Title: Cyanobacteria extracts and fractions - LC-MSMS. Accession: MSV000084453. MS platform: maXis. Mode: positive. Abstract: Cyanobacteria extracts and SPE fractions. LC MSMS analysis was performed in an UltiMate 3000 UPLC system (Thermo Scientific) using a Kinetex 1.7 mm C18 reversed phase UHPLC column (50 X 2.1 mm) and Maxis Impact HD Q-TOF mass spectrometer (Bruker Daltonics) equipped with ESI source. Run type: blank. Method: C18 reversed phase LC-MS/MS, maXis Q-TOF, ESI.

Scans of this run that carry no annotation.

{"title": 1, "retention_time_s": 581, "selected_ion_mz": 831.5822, "mz": [226.9433,552.2698,553.1854,553.2776,554.2814,760.6333,828.7288,829.5669,829.6619,831.5867], "rel_int": [3,19,3,41,15,3,4,4,5,100]}

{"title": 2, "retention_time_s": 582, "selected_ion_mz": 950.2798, "mz": [221.0669,239.0803,299.0526,355.0617,356.0622,359.0208,360.0193,429.0850,430.0839,431.0828], "rel_int": [27,47,42,100,26,45,20,90,31,17]}

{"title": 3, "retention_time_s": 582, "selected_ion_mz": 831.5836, "mz": [90.9496,552.2714,553.2804,554.2773,555.2881,771.5585,772.5491,828.7465,829.6935,831.5817], "rel_int": [3,25,52,21,10,3,3,4,6,100]}

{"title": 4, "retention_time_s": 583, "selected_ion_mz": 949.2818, "mz": [225.0276,239.0799,299.0524,355.0619,356.0620,359.0215,361.0167,429.0840,430.0840,431.0829], "rel_int": [36,52,29,88,47,53,20,100,43,26]}

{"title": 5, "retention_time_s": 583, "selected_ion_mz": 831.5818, "mz": [226.9357,269.1644,552.2688,553.2821,554.2856,555.2823,827.6714,829.5562,829.6641,831.5811], "rel_int": [3,2,21,36,18,5,2,2,5,100]}

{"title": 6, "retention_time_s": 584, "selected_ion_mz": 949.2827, "mz": [149.0230,221.0702,239.0806,299.0488,300.0503,355.0603,356.0592,359.0230,429.0841,430.0863], "rel_int": [26,30,49,47,26,94,48,38,100,41]}

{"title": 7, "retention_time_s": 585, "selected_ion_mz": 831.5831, "mz": [207.0833,552.2731,553.2785,554.2876,555.2908,828.6866,829.7254,831.5792], "rel_int": [2,20,53,21,3,5,4,100]}

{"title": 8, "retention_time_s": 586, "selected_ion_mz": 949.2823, "mz": [225.0262,239.0813,295.0926,299.0490,355.0611,356.0630,359.0226,429.0815,430.0868,541.1147], "rel_int": [25,29,20,34,100,45,35,76,20,36]}

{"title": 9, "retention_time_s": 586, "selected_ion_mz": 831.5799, "mz": [521.2518,552.2680,553.2773,554.2835,555.2798,692.5511,769.5647,829.6968,831.5840], "rel_int": [2,27,55,20,2,2,3,3,100]}

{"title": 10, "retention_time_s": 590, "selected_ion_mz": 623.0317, "mz": [237.0656,393.9636,415.9704,455.9828,475.9875,477.9872,540.0038,541.0074,558.0172,623.0325], "rel_int": [19,16,13,14,12,31,74,10,20,100]}

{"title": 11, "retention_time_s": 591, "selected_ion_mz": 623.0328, "mz": [237.0646,331.9447,393.9602,415.9694,455.9819,475.9886,477.9864,540.0036,558.0190,623.0322], "rel_int": [22,10,16,9,15,14,34,83,32,100]}

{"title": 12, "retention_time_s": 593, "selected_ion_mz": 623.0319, "mz": [237.0667,238.0684,413.9727,415.9644,455.9852,475.9907,477.9854,540.0048,558.0132,623.0322], "rel_int": [28,9,9,9,15,12,26,75,17,100]}
